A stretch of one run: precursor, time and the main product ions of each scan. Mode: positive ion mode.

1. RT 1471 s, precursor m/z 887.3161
870.3101 5
869.6365 100
868.6592 95
851.6432 7
850.8702 3
829.7524 6
828.7552 4
827.6617 7
826.7963 7
802.0250 3
797.6310 5
796.6666 3

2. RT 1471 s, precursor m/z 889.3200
871.6155 46
871.3093 13
870.6143 100
798.3398 14
780.3001 15
748.7468 16
656.3230 16
559.4048 15
487.5009 15
431.9484 19
380.1222 16
373.9867 14
309.0917 18
269.8623 15
187.9959 14
178.0264 13
173.8027 15
169.0537 15
90.9464 15

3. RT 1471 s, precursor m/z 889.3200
882.5943 5
871.7549 56
870.7575 100
869.7093 4
860.9601 4
853.6848 6
852.8756 7
851.6052 15
836.6802 4
832.1851 6
831.5828 27
830.7308 18
829.6409 44
807.6517 7
806.7786 5
804.4014 15
797.9940 7
773.6680 7
772.6815 5
647.8592 4
636.4683 5
634.4935 7
633.5845 9
563.1801 7
549.6972 7
409.1042 4
353.3250 5
340.9324 4

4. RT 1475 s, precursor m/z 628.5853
562.9413 49
557.8322 43
543.0361 49
467.3934 72
418.4984 51
411.3464 76
411.1707 53
358.1160 48
343.3356 100
334.3207 50
226.8834 50
210.9567 52
180.1754 56
145.8821 48
144.1593 50

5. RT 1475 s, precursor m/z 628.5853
613.2547 6
611.5768 68
610.7357 54
609.8818 6
593.5760 100
582.7184 6
570.5119 18
568.3895 19
565.9282 9
551.6242 6
543.1162 6
523.5394 13
495.4674 15
478.9673 6
470.3982 21
467.3912 84
459.1978 9
439.3241 40
415.3264 19
411.3442 70
395.3431 7
383.3038 62
355.3679 12
342.3279 8
341.3234 40
326.7029 5
312.3068 13
311.2959 11

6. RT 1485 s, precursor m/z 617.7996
617.8010 100
299.3136 1
298.3101 24

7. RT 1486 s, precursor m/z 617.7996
299.2655 7
298.2903 100

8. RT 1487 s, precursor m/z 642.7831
268.3085 7
267.2753 100
249.2881 23
151.1506 7

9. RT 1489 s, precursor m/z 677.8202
661.4153 4
660.6833 25
659.6624 13
642.7775 100
619.5771 4
341.2941 56

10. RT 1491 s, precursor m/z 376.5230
345.9511 40
281.8491 100
240.2264 99
233.8707 45
125.1607 71

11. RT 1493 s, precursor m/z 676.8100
659.7900 26
658.7447 27
641.8386 100
341.3141 60

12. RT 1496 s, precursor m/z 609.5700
342.3402 39
341.3091 37
326.3760 81
325.3699 100
324.3750 66
323.3984 87

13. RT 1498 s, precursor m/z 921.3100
904.3881 17
903.7484 15
902.6750 4
517.2376 4
444.1744 10
443.0967 11
370.1176 72
369.1065 100
299.0253 5
296.0821 39
295.0556 94
282.0651 15
281.0394 34
265.0422 5
239.0195 5
226.0783 4
224.9955 10
222.0714 30
221.0387 83
209.0788 5
208.0940 8
207.0042 26

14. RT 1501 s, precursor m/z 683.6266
665.7921 100
655.6827 16
653.6389 13
649.7009 22
647.7134 42
625.4330 13
623.4934 11
607.2627 18
599.2311 13
595.6335 12
557.5855 11
552.5965 13
522.5870 15
513.3434 17
479.5446 12
449.2555 19
431.4272 33
429.0799 29
417.3890 57
413.4703 23
399.3889 32
398.3753 42
385.3227 31
383.4128 13
355.0524 12
351.2043 14
311.3711 23
297.3342 17

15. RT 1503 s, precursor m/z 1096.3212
1080.8374 17
1079.8414 90
1078.8856 100
1076.9869 29
1075.7998 34
1074.9114 43
1066.4712 10
1061.6604 22
1059.7859 8
1051.0546 9
1045.9535 6
1038.9872 13
1035.0564 19
995.5337 12
965.7659 12
954.4117 8
920.8370 13
902.8862 13
841.4720 22
797.2281 7
786.9470 11
752.6334 28
609.0896 6
591.4210 11
530.8854 8
472.9302 7
423.4539 7
311.3416 7

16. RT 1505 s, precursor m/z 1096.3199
1078.8838 64
1078.1504 100
1076.9957 36
1076.0132 43
1074.8794 42
1074.0573 6
1063.6123 10
1060.7416 6
1059.9041 7
1048.5598 11
1047.5065 8
1045.7322 8
1037.7994 4
1036.9391 11
1035.8895 23
1022.8038 10
923.1176 8
845.0908 12
815.7521 12
792.3624 23
770.3921 8
756.4637 10
755.6089 21
705.5060 7
557.3832 6
529.5530 6

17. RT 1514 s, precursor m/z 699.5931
681.5520 52
663.5536 5
429.2888 100
375.2177 16
357.2587 51
269.2574 5

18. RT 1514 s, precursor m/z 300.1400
283.1552 100
282.1689 32
272.0950 18
245.0285 70
241.0217 19
240.1642 30
222.9692 7
199.1848 14
171.0953 24
107.9295 18
106.0143 16

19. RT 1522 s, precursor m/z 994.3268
369.1212 4
356.0699 5
355.0696 9
341.0173 4
300.0615 7
299.0614 20
296.1033 6
295.1027 15
282.0513 15
281.0508 45
266.9986 3
240.0957 5
239.0947 21
226.0430 11
225.0427 51
222.0847 25
221.0841 100
209.0113 5
208.0322 7
207.0322 35
150.0437 4
149.0447 40
147.0655 23

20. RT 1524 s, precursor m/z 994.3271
369.1211 5
355.0695 11
341.0168 3
299.0613 21
295.1026 16
281.0507 45
239.0946 20
225.0426 46
221.0840 100
209.0113 5
207.0321 32
149.0446 33
147.0654 21

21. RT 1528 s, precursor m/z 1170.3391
1163.6414 12
1162.4553 30
1154.9585 30
1153.5907 25
1152.6967 100
1149.0814 9
1134.9863 7
1134.2755 9
1120.6519 4
1117.4739 20
1114.6382 22
1017.0599 7
895.0674 45
864.7877 8
704.8767 8
670.6952 9
576.2007 14
546.5046 35

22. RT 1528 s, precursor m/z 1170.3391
1152.8651 100
1151.9144 28
1135.7347 16
1134.5420 51
1127.7010 8
1114.0216 67
1112.1201 6
1110.3643 18
1086.1041 10
1080.9446 6
1080.0569 18
1072.4730 11
1054.7782 6
1029.9382 6
1002.8052 4
889.6190 22
783.3638 14
728.5601 13
267.2236 14

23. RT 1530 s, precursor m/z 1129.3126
1114.2560 43
1113.0511 17
1098.0962 14
653.2872 7
506.1461 13
505.1851 15
504.0975 21
503.0427 21
432.0342 17
431.1129 77
430.0579 100
429.0413 94
370.7548 8
359.0395 6
358.0210 14
357.0473 53
356.1144 52
355.1121 81
344.0620 7
343.0107 14
341.9773 15
341.1015 22
324.9138 8
299.0581 13
283.0813 22
282.1132 13
281.0546 42
267.0869 16

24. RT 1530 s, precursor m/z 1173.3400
1157.7883 39
1155.7916 17
1155.0347 100
1137.4603 17
1135.7236 22
1135.0210 20
1131.9597 35
1129.0935 14
1116.1152 7
1112.9252 27
1111.0862 11
1088.7572 16
1083.7848 13
1017.6922 11
1000.7729 18
990.7637 8
963.7649 8
941.7765 14
921.7153 15
920.7774 14
919.8511 9
918.8099 11
911.2026 6
898.7272 30
885.5811 21
822.5831 9
571.7238 12
321.2607 7

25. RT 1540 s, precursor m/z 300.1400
283.9633 16
283.2429 100
282.1412 11
264.1205 39
258.1724 19
245.0541 93
243.2523 26
239.9781 31
212.1170 30
203.1636 28
198.9230 10
189.0518 20
183.2375 13
171.1426 64
168.1290 18
165.1685 22
114.0542 20
95.0666 4

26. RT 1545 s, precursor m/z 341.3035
326.0457 5
324.9023 8
323.2221 7
285.2203 100
267.2650 50
249.2315 18
193.2415 3
179.2332 4
151.1217 10
137.0556 16
125.0672 6
123.1281 27
111.0947 26
97.0712 41
95.0694 42
81.0767 27

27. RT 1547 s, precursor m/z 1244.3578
1227.8630 80
1227.0494 100
1208.7494 26
1203.7402 7
1202.6259 9
1189.1736 6
1187.9109 6
1185.7200 11
1160.9730 18
1140.1447 21
1123.8796 7
778.6211 8
682.3322 17
679.9050 13
614.2739 35

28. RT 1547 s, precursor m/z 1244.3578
1226.9645 100
1225.9946 76
1215.1119 17
1208.7101 28
1207.9766 9
1193.8751 11
1187.3706 40
1184.9723 31
1184.2314 12
1181.9609 38
1170.8943 18
1112.9409 54
1082.5438 33
911.6887 15
910.7410 17
675.4735 21

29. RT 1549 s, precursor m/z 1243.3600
1227.0609 8
1225.9263 100
1225.0471 88
1218.6862 6
1217.7521 15
1201.2538 20
1188.8851 3
1153.9344 7
1110.8455 16
937.4443 12
902.8050 11
718.8604 7

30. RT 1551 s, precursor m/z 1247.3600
1230.2732 34
1228.7891 57
1210.8971 56
1208.5077 100
1194.1879 18
1190.2573 13
1188.7233 53
1187.1393 6
1166.0155 9
1162.7328 8
1131.8420 19
1129.1740 57
1115.0051 11
1080.5562 6
999.8428 13
990.0320 15
901.2158 16
889.0955 8
858.0168 21
786.8648 12
746.6825 30
695.1310 7
553.3772 30

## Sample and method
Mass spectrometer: LTQ Velos ETD
Study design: Cerebrospinal fluid from patients with undiagnosed diseases, their relatives and a reference population of people with no known metabolic disease was analysed by lipidomics and metabolomics. Each patient is compared against the reference population to find outlying metabolites and lipids.
Sample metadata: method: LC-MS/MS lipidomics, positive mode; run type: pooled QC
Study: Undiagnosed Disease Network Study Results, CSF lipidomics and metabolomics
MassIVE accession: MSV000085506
